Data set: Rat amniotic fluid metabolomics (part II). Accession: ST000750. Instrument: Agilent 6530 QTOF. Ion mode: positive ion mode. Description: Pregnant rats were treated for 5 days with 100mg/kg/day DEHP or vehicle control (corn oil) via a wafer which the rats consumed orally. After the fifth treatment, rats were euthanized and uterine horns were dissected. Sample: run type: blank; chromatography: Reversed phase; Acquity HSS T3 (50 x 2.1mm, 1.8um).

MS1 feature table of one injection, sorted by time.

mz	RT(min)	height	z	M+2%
798.636	25.99	1.2e4	-	-
188.918	25.99	5.1e3	-	-
848.652	26.00	1.7e4	1	-
657.486	26.00	7.4e3	-	-
329.242	26.01	2.8e4	2	-
619.529	26.01	1.1e4	1	13
788.624	26.01	6.2e3	-	-
639.000	26.01	5.7e3	-	-
158.012	26.01	5.6e3	-	-
786.608	26.01	5.4e3	-	-
758.574	26.01	4.4e3	-	-
787.640	26.01	3.8e3	-	-
703.489	26.02	1.1e4	1	-
811.656	26.02	6.3e3	-	-
675.452	26.02	5.3e3	1	55
693.468	26.02	4.8e3	-	-
699.473	26.02	4.7e3	1	-
664.588	26.03	1.9e4	-	-
650.572	26.03	9.5e3	1	18
714.452	26.03	3.9e3	-	-
909.718	26.04	1.1e4	1	25
825.674	26.04	7.0e3	1	-
691.528	26.05	1.3e4	-	-
903.739	26.05	1.3e4	-	-
173.961	26.05	4.4e3	-	-
905.743	26.05	3.9e3	-	-
127.980	26.05	5.6e3	-	-
910.991	26.05	5.2e3	-	-
167.013	26.06	2.3e4	-	-
920.739	26.06	1.3e4	-	-
129.979	26.06	7.6e3	-	-
772.620	26.06	5.0e3	-	-
893.719	26.06	4.1e3	-	-
135.926	26.06	3.7e3	-	-
144.978	26.06	3.6e3	-	-
832.899	26.09	2.2e4	1	30
794.828	26.09	8.9e3	1	-
770.819	26.09	6.7e3	1	-
820.854	26.09	4.5e3	-	-
824.877	26.10	1.1e4	1	-
846.878	26.10	8.6e3	1	-
808.820	26.10	6.3e3	-	-
848.895	26.10	5.9e3	-	-
844.864	26.10	5.8e3	-	-
772.836	26.10	4.6e3	-	-
429.395	26.10	4.1e3	-	-
782.790	26.10	4.0e3	-	-
811.866	26.10	3.9e3	-	-
802.868	26.10	3.7e3	-	-
879.873	26.10	3.6e3	-	-
836.877	26.10	7.6e3	1	-
428.392	26.10	7.0e3	2	-
818.867	26.10	4.7e3	2	-
883.883	26.10	4.6e3	1	35
644.688	26.10	3.7e3	-	-
889.909	26.10	3.6e3	-	-
159.992	26.12	4.8e3	-	-
870.890	26.14	5.6e3	-	-
809.871	26.15	8.5e3	-	-
167.024	26.15	2.5e4	-	-
691.714	26.15	2.0e4	1	14
665.696	26.15	7.6e3	1	-
214.943	26.16	4.5e3	-	-
173.975	26.16	4.4e3	-	-
127.965	26.18	9.5e3	-	-
182.987	26.18	3.9e3	-	-
904.004	26.19	1.7e4	-	-
176.967	26.19	8.5e3	-	-
141.967	26.19	7.4e3	-	-
188.936	26.19	5.1e3	-	-
133.932	26.20	6.7e3	-	-
855.984	26.20	4.8e3	1	-
188.995	26.20	4.4e3	-	-
139.991	26.20	3.8e3	-	-
944.019	26.20	3.8e3	-	-
99.965	26.20	2.4e4	-	-
142.997	26.20	7.9e3	-	-
211.957	26.20	3.9e3	-	-
147.961	26.20	3.8e3	-	-
905.008	26.21	1.0e4	-	-
825.898	26.21	4.1e3	-	-
695.760	26.21	4.0e3	1	24
921.009	26.22	2.6e4	-	-
629.674	26.22	2.6e4	1	12
186.998	26.22	2.3e4	1	-
155.012	26.22	5.8e3	-	-
893.976	26.23	4.1e3	1	-
145.961	26.24	2.3e4	-	-
141.000	26.24	1.9e4	-	-
941.998	26.24	4.9e3	-	-
186.006	26.24	4.3e3	-	-
936.006	26.25	1.4e4	1	33
174.971	26.25	1.2e4	-	-
917.989	26.25	6.5e3	1	-
906.006	26.25	5.1e3	-	-
879.989	26.25	4.4e3	-	-
144.983	26.25	3.9e3	-	-
337.169	26.25	3.7e3	-	-
127.958	26.25	9.6e3	-	-
101.961	26.25	9.0e3	-	-
